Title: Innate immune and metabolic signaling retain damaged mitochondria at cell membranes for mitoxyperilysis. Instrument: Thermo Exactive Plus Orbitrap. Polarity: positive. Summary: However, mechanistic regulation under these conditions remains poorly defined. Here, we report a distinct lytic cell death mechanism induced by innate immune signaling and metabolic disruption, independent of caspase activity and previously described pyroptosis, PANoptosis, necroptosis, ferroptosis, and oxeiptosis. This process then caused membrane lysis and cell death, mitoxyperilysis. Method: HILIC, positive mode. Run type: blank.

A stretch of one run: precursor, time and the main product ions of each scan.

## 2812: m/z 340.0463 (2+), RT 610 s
52.9177,18%; 74.0708,19%; 80.1981,15%; 94.8410,17%; 98.5331,16%;
109.9665,20%; 111.0500,17%; 117.4010,16%; 132.1934,15%; 135.7614,15%;
140.7927,16%; 142.1058,16%; 185.7701,17%; 199.8068,18%; 209.1648,42%;
227.1752,22%; 245.8756,19%; 256.4828,18%; 322.2484,100%; 326.5917,19%;
362.5832,21%

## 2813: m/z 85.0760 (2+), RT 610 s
53.0867,5%; 58.0654,9%; 65.0350,4%; 67.0543,12%; 73.1714,4%;
75.1350,5%; 75.5216,4%; 78.5807,5%; 85.0760,100%; 94.5159,5%;
100.1284,5%; 102.7415,4%

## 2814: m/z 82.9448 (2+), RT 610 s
53.0025,2%; 53.0389,3%; 55.0546,100%; 56.0498,4%; 82.9449,6%

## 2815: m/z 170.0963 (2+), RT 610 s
59.0606,6%; 68.0496,7%; 70.0652,15%; 92.0494,4%; 93.0573,5%;
111.0917,100%; 112.0756,4%; 170.0964,62%

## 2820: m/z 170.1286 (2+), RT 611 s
59.0607,6%; 68.0496,7%; 70.0652,14%; 92.0495,4%; 93.0573,5%;
111.0917,100%; 112.0758,4%; 170.1288,12%

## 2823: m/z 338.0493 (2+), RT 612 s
52.5524,12%; 57.0701,22%; 59.5717,12%; 63.1022,13%; 64.3813,13%;
67.1326,14%; 71.0371,21%; 75.1981,12%; 83.0491,16%; 86.7108,13%;
87.0646,12%; 87.5777,11%; 91.6228,31%; 96.9952,50%; 154.0865,26%;
155.0895,26%; 156.3986,14%; 182.0813,73%; 183.0847,100%; 225.6318,18%;
264.2601,17%; 276.4211,14%

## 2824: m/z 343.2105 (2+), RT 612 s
57.0701,14%; 68.9971,2%; 75.9925,4%; 111.0077,6%; 123.1167,4%;
139.0025,100%; 143.0941,3%; 145.0496,2%; 157.0131,99%; 158.1173,3%;
202.1072,13%

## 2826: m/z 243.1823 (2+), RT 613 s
57.0702,17%; 62.0603,19%; 81.0699,15%; 85.0648,22%; 102.0913,100%;
123.1168,39%; 145.1011,5%; 159.1168,5%; 162.0760,7%; 164.6097,16%;
169.1013,8%; 173.1228,11%; 183.1168,6%; 187.1113,5%; 193.1386,91%;
193.6402,11%; 202.1075,44%; 215.1514,5%; 225.1635,21%; 302.1955,30%;
324.2171,9%; 345.2377,32%

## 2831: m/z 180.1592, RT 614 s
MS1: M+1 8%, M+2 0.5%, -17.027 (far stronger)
86.9214,15%; 98.1023,14%; 162.0915,100%

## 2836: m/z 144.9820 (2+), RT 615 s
57.0702,5%; 62.9292,13%; 89.0597,5%; 103.9554,5%; 121.9662,100%;
144.9821,2%

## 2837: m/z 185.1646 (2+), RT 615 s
58.0653,1%; 59.0606,8%; 67.0543,1%; 68.0496,5%; 81.0699,1%;
83.0856,1%; 84.0808,1%; 100.1120,13%; 107.0855,1%; 109.1011,1%;
112.0757,2%; 123.1166,1%; 124.1122,1%; 125.1075,2%; 126.1107,4%;
126.1277,6%; 129.0182,1%; 141.1387,2%; 167.1543,14%; 185.1649,100%

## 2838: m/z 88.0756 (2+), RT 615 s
56.0497,1%; 60.0446,1%; 70.0652,24%; 72.9981,4%; 88.0757,100%

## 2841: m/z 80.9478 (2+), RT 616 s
53.0389,5%; 54.0342,51%; 56.7415,2%; 61.9310,2%; 63.9027,2%;
64.2139,2%; 67.8139,2%; 71.8738,2%; 73.9895,2%; 79.0542,26%;
79.1989,2%; 80.9479,100%; 91.6228,2%

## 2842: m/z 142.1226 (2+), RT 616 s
55.0546,45%; 57.0702,100%; 59.0606,6%; 60.0447,12%; 83.0855,13%;
100.0870,8%; 101.0962,10%; 114.0914,11%; 118.9675,7%; 142.1227,10%

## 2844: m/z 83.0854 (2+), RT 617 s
53.0026,3%; 53.0389,3%; 55.0546,100%; 56.0498,4%; 83.0855,9%

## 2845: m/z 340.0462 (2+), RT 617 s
58.9352,16%; 63.5271,19%; 81.6017,17%; 85.5107,18%; 87.4147,18%;
93.8370,17%; 95.7878,16%; 114.0914,25%; 123.5630,18%; 175.4091,22%;
209.1651,87%; 227.1751,44%; 247.8424,23%; 322.2487,100%; 323.3886,21%

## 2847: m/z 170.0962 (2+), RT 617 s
59.0606,6%; 68.0496,8%; 70.0652,14%; 92.0494,5%; 93.0573,4%;
111.0917,100%; 112.0757,4%; 170.0964,62%

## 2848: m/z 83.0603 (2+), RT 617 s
53.0026,3%; 53.0389,3%; 55.0546,100%; 56.0498,4%; 83.0604,14%

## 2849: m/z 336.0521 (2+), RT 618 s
50.7679,58%; 54.8410,72%; 63.8499,60%; 65.5871,71%; 67.8363,64%;
72.2373,68%; 76.9218,72%; 77.5048,69%; 78.6602,71%; 105.2725,68%;
107.5657,88%; 115.0751,99%; 123.1166,76%; 182.7095,72%; 187.8701,76%;
234.9865,95%; 254.6493,89%; 298.4086,98%; 304.5651,100%

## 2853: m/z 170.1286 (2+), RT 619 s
59.0606,7%; 68.0496,7%; 70.0652,15%; 92.0495,4%; 93.0573,4%;
111.0917,100%; 112.0756,4%; 170.1288,12%

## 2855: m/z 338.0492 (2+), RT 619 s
50.7534,15%; 57.0701,22%; 58.0654,15%; 71.0371,22%; 71.8413,18%;
77.9094,15%; 81.0700,18%; 96.9953,23%; 107.6574,18%; 109.7523,15%;
123.1167,18%; 150.8029,16%; 150.8983,15%; 154.0863,29%; 155.0900,61%;
182.0815,66%; 183.0847,100%; 256.2626,19%; 288.3470,17%; 291.0084,17%;
313.8899,20%; 347.3750,20%

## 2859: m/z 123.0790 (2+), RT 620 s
55.0546,20%; 67.0543,10%; 72.0808,91%; 81.0699,26%; 82.0526,32%;
95.0490,2%; 95.0856,16%; 106.0418,40%; 123.0805,100%

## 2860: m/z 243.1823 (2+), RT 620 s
57.0702,14%; 62.0603,20%; 67.0543,6%; 81.0699,12%; 85.0648,18%;
95.0854,8%; 102.0913,100%; 123.1168,39%; 161.0961,8%; 164.6093,13%;
169.1014,12%; 173.1229,10%; 173.1324,7%; 183.1169,7%; 193.1386,90%;
193.6402,14%; 199.1481,7%; 202.1074,52%; 225.1639,35%; 302.1953,23%;
324.2158,8%; 345.2377,39%

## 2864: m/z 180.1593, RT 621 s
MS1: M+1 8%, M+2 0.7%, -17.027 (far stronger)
53.9591,45%; 63.0638,47%; 69.0565,43%; 78.0533,46%; 162.0916,100%

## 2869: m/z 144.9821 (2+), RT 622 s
57.0702,6%; 62.9292,14%; 80.9395,2%; 89.0597,6%; 103.9555,4%;
121.9662,100%; 144.9823,2%

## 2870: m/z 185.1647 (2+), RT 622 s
55.0545,1%; 57.0701,1%; 59.0606,5%; 67.0543,1%; 68.0496,6%;
84.0807,1%; 95.0854,1%; 100.1121,13%; 107.0854,2%; 109.1012,1%;
112.0756,1%; 121.1009,1%; 123.1167,1%; 125.1073,2%; 126.1105,4%;
126.1278,6%; 129.0179,1%; 139.0757,1%; 141.1385,2%; 167.1543,13%;
185.1649,100%

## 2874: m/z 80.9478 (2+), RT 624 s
52.1204,2%; 53.0389,4%; 54.0342,64%; 62.2657,2%; 62.5500,2%;
68.3303,2%; 79.0542,27%; 80.9479,100%; 83.4655,2%; 91.6220,3%;
98.0267,2%

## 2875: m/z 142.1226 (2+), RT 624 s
55.0546,46%; 57.0702,100%; 59.0494,4%; 59.0606,5%; 60.0446,13%;
83.0855,15%; 100.0868,9%; 101.0961,9%; 114.0914,7%; 118.9674,5%;
142.1227,14%

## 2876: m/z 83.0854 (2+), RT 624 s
53.0025,3%; 53.0390,3%; 55.0546,100%; 56.0498,3%; 83.0855,7%

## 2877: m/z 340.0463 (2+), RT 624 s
62.1619,6%; 63.2243,6%; 65.4843,6%; 66.3997,6%; 68.7204,7%;
71.0371,10%; 72.5339,6%; 82.6619,6%; 93.2346,7%; 96.0808,9%;
106.2762,8%; 114.0914,17%; 122.0912,8%; 127.1372,8%; 129.9621,7%;
180.6226,8%; 183.9960,11%; 209.1649,71%; 227.1752,19%; 296.7305,10%;
322.2483,100%; 325.5716,9%
